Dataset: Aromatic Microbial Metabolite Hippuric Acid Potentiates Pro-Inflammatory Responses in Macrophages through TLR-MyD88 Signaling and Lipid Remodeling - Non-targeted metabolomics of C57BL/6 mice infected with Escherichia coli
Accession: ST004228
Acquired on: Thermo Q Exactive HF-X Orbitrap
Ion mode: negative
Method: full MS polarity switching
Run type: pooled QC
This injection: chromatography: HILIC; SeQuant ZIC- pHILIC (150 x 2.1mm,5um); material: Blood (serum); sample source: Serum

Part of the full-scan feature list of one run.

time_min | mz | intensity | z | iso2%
3.77 | 270.976 | 5.8e5 | - | -
3.77 | 289.037 | 5.4e5 | - | -
3.77 | 79.957 | 2.8e5 | - | -
3.79 | 269.249 | 3.9e5 | - | -
3.81 | 213.015 | 4.3e5 | - | -
3.81 | 163.040 | 4.2e5 | - | -
3.81 | 165.056 | 2.0e5 | - | -
3.83 | 130.051 | 1.5e6 | - | -
3.83 | 278.072 | 3.2e5 | - | -
3.83 | 107.050 | 3.1e5 | - | -
3.83 | 105.044 | 2.8e5 | - | -
3.83 | 464.278 | 2.7e5 | - | -
3.85 | 279.068 | 8.7e5 | - | -
3.85 | 147.066 | 6.9e5 | - | -
3.85 | 135.045 | 5.4e5 | - | -
3.85 | 141.092 | 2.2e5 | - | -
3.87 | 87.045 | 1.9e6 | - | -
3.87 | 217.052 | 8.0e5 | - | -
3.87 | 76.970 | 7.9e5 | - | -
3.87 | 137.036 | 3.2e5 | - | -
3.87 | 457.236 | 2.9e5 | - | -
3.87 | 255.089 | 2.8e5 | - | -
3.87 | 434.239 | 2.2e5 | - | -
3.89 | 197.032 | 3.3e6 | - | -
3.89 | 89.032 | 1.7e6 | - | -
3.90 | 221.012 | 2.0e6 | - | -
3.90 | 167.035 | 5.5e5 | - | -
3.90 | 219.107 | 2.4e5 | - | -
3.90 | 216.056 | 2.4e5 | - | -
3.90 | 249.063 | 2.2e5 | - | -
3.90 | 243.135 | 2.2e5 | - | -
3.92 | 119.035 | 3.3e6 | - | -
3.92 | 73.029 | 1.8e6 | - | -
3.92 | 421.197 | 1.0e6 | 1 | -
3.92 | 202.061 | 2.7e5 | - | -
3.94 | 198.035 | 2.6e5 | - | -
3.96 | 122.976 | 3.5e5 | - | -
3.98 | 239.044 | 6.6e5 | - | -
4.00 | 181.051 | 2.8e6 | - | -
4.00 | 199.038 | 4.8e5 | - | -
4.00 | 417.117 | 2.2e5 | - | -
4.02 | 149.045 | 1.7e6 | - | -
4.02 | 89.018 | 1.0e6 | - | -
4.02 | 89.032 | 9.5e5 | - | -
4.02 | 247.063 | 2.2e5 | - | -
4.05 | 160.061 | 2.3e6 | - | -
4.05 | 89.017 | 1.3e6 | - | -
4.05 | 333.100 | 4.8e5 | - | -
4.07 | 91.022 | 2.4e6 | - | -
4.07 | 134.047 | 5.5e5 | - | -
4.07 | 223.039 | 2.3e5 | - | -
4.07 | 301.093 | 2.2e5 | - | -
4.09 | 112.985 | 2.6e6 | - | -
4.09 | 138.020 | 2.5e6 | - | -
4.09 | 112.052 | 1.8e6 | - | -
4.11 | 93.001 | 1.4e6 | - | -
4.13 | 91.022 | 2.4e6 | - | -
4.13 | 202.072 | 3.1e5 | - | -
4.13 | 446.170 | 2.0e5 | - | -
4.15 | 112.986 | 2.8e6 | - | -
4.17 | 116.035 | 1.3e6 | - | -
4.17 | 269.067 | 5.2e5 | - | -
4.19 | 327.233 | 7.9e5 | 1 | -
4.19 | 303.233 | 4.5e5 | 1 | -
4.19 | 111.045 | 3.0e5 | - | -
4.19 | 372.971 | 2.2e5 | - | -
4.20 | 89.018 | 8.1e5 | - | -
4.20 | 89.019 | 6.8e5 | - | -
4.20 | 89.017 | 3.0e5 | - | -
4.20 | 319.228 | 2.8e5 | - | -
4.22 | 227.202 | 2.4e6 | - | -
4.22 | 253.217 | 1.7e6 | 1 | -
4.22 | 89.031 | 9.6e5 | - | -
4.22 | 277.217 | 5.6e5 | 1 | -
4.22 | 89.040 | 3.7e5 | - | -
4.22 | 301.057 | 2.2e5 | - | -
4.22 | 225.186 | 2.1e5 | - | -
4.24 | 138.020 | 2.7e6 | 1 | -
4.24 | 160.061 | 2.6e6 | - | -
4.24 | 152.002 | 1.4e6 | - | -
4.24 | 189.058 | 1.3e6 | - | -
4.26 | 85.030 | 8.8e5 | - | -
4.26 | 113.055 | 3.0e5 | - | -
4.28 | 135.066 | 2.7e6 | - | -
4.28 | 191.020 | 2.0e6 | - | -
4.28 | 87.045 | 1.6e6 | - | -
4.28 | 249.007 | 7.0e5 | 1 | 10
4.28 | 185.155 | 3.4e5 | - | -
4.28 | 129.030 | 2.7e5 | - | -
4.30 | 695.429 | 4.5e5 | 1 | -
4.32 | 189.058 | 2.8e6 | 1 | -
4.32 | 188.061 | 6.8e5 | - | -
4.32 | 146.046 | 2.7e5 | - | -
4.32 | 844.572 | 2.0e5 | 1 | -
4.34 | 112.986 | 2.8e6 | - | -
4.34 | 818.557 | 4.4e5 | - | -
4.34 | 285.075 | 2.1e5 | - | -
4.34 | 158.127 | 2.1e5 | - | -
4.34 | 315.085 | 2.0e5 | - | -
4.35 | 189.058 | 2.4e6 | 1 | -
4.35 | 159.030 | 2.1e5 | - | -
4.37 | 116.035 | 4.2e6 | 1 | -
4.37 | 89.029 | 5.9e5 | - | -
4.37 | 74.025 | 2.4e5 | - | -
4.41 | 87.045 | 2.4e6 | - | -
4.41 | 91.022 | 2.2e6 | - | -
4.41 | 187.007 | 4.6e5 | - | -
4.43 | 166.018 | 1.1e6 | - | -
4.45 | 71.014 | 9.6e5 | - | -
4.45 | 72.993 | 3.5e5 | - | -
4.47 | 89.018 | 8.2e5 | - | -
4.47 | 89.029 | 3.7e5 | - | -
4.47 | 89.009 | 2.9e5 | - | -
4.47 | 379.142 | 2.0e5 | - | -
4.49 | 112.986 | 2.8e6 | - | -
4.49 | 76.970 | 9.7e5 | - | -
4.49 | 197.032 | 5.5e5 | - | -
4.49 | 524.279 | 3.5e5 | 1 | -
4.49 | 500.279 | 2.7e5 | - | -
4.50 | 91.022 | 2.5e6 | - | -
4.50 | 85.030 | 1.2e6 | 1 | -
4.50 | 172.991 | 6.8e5 | - | -
4.50 | 179.056 | 2.6e5 | - | -
4.50 | 89.040 | 2.4e5 | - | -
4.52 | 514.285 | 1.3e6 | 1 | 5
4.52 | 89.031 | 9.2e5 | - | -
4.52 | 69.035 | 3.8e5 | - | -
4.52 | 135.063 | 2.5e5 | - | -
4.52 | 161.063 | 2.2e5 | - | -
4.52 | 235.039 | 2.1e5 | - | -
4.54 | 87.045 | 3.1e6 | - | -
4.54 | 233.084 | 2.3e6 | 1 | -
4.54 | 279.126 | 1.9e6 | 1 | -
4.54 | 239.040 | 1.3e6 | 1 | -
4.54 | 278.129 | 4.9e5 | - | -
4.54 | 192.034 | 4.2e5 | - | -
4.54 | 181.072 | 3.3e5 | - | -
4.54 | 238.044 | 3.1e5 | - | -
4.54 | 476.279 | 2.8e5 | - | -
4.54 | 177.022 | 2.3e5 | - | -
4.54 | 171.043 | 2.0e5 | - | -
4.56 | 628.327 | 4.4e5 | 1 | -
4.56 | 342.121 | 2.3e5 | - | -
4.56 | 89.270 | 2.2e5 | - | -
4.58 | 155.010 | 1.9e6 | - | -
4.58 | 85.030 | 1.5e6 | - | -
4.58 | 89.031 | 6.8e5 | - | -
4.58 | 463.283 | 2.3e5 | 1 | -
4.60 | 437.268 | 8.0e5 | 1 | -
4.60 | 232.087 | 4.9e5 | - | -
4.60 | 135.064 | 4.2e5 | - | -
4.60 | 457.236 | 3.1e5 | - | -
4.60 | 436.255 | 3.1e5 | - | -
4.60 | 434.240 | 3.0e5 | - | -
4.60 | 522.357 | 2.2e5 | - | -
4.60 | 461.268 | 2.0e5 | - | -
4.62 | 87.045 | 2.8e6 | 1 | 9
4.62 | 84.009 | 1.5e6 | - | -
4.62 | 89.018 | 7.8e5 | - | -
4.62 | 582.343 | 7.5e5 | 1 | -
4.62 | 585.361 | 4.4e5 | 1 | -
4.62 | 459.252 | 4.2e5 | - | -
4.62 | 464.278 | 3.0e5 | - | -
4.64 | 191.020 | 4.3e6 | - | -
4.64 | 129.019 | 3.0e6 | 1 | -
4.64 | 580.326 | 2.2e6 | 1 | -
4.64 | 494.326 | 5.8e5 | 1 | -
4.64 | 265.148 | 5.0e5 | 1 | -
4.64 | 604.327 | 5.0e5 | 1 | -
4.64 | 89.022 | 4.8e5 | - | -
4.64 | 151.040 | 4.7e5 | - | -
4.64 | 518.326 | 3.8e5 | 1 | -
4.64 | 164.058 | 3.1e5 | - | -
4.64 | 137.986 | 3.1e5 | - | -
4.64 | 135.069 | 3.0e5 | - | -
4.64 | 78.959 | 2.1e5 | - | -
4.64 | 558.332 | 2.0e5 | - | -
4.65 | 556.326 | 3.0e6 | - | -
4.65 | 237.092 | 1.2e6 | - | -
4.65 | 89.031 | 5.0e5 | - | -
4.65 | 410.240 | 4.7e5 | 1 | -
4.65 | 147.030 | 2.7e5 | - | -
4.65 | 460.260 | 2.4e5 | - | -
4.69 | 335.079 | 4.3e5 | - | -
4.69 | 279.039 | 3.1e5 | - | -
4.69 | 134.049 | 2.3e5 | - | -
4.71 | 87.045 | 2.5e6 | - | -
4.71 | 91.029 | 1.3e6 | - | -
4.71 | 306.058 | 6.7e5 | 1 | -
4.71 | 147.066 | 3.2e5 | - | -
4.73 | 387.122 | 4.1e5 | - | -
4.75 | 155.010 | 3.1e6 | - | -
4.75 | 103.015 | 2.9e6 | - | -
4.75 | 129.039 | 1.6e6 | - | -
4.77 | 372.105 | 1.7e6 | 1 | -
4.77 | 144.111 | 2.4e5 | - | -
4.79 | 399.079 | 2.3e5 | - | -
4.80 | 84.009 | 1.6e6 | - | -
4.80 | 79.957 | 3.2e5 | - | -
4.82 | 112.986 | 3.0e6 | - | -
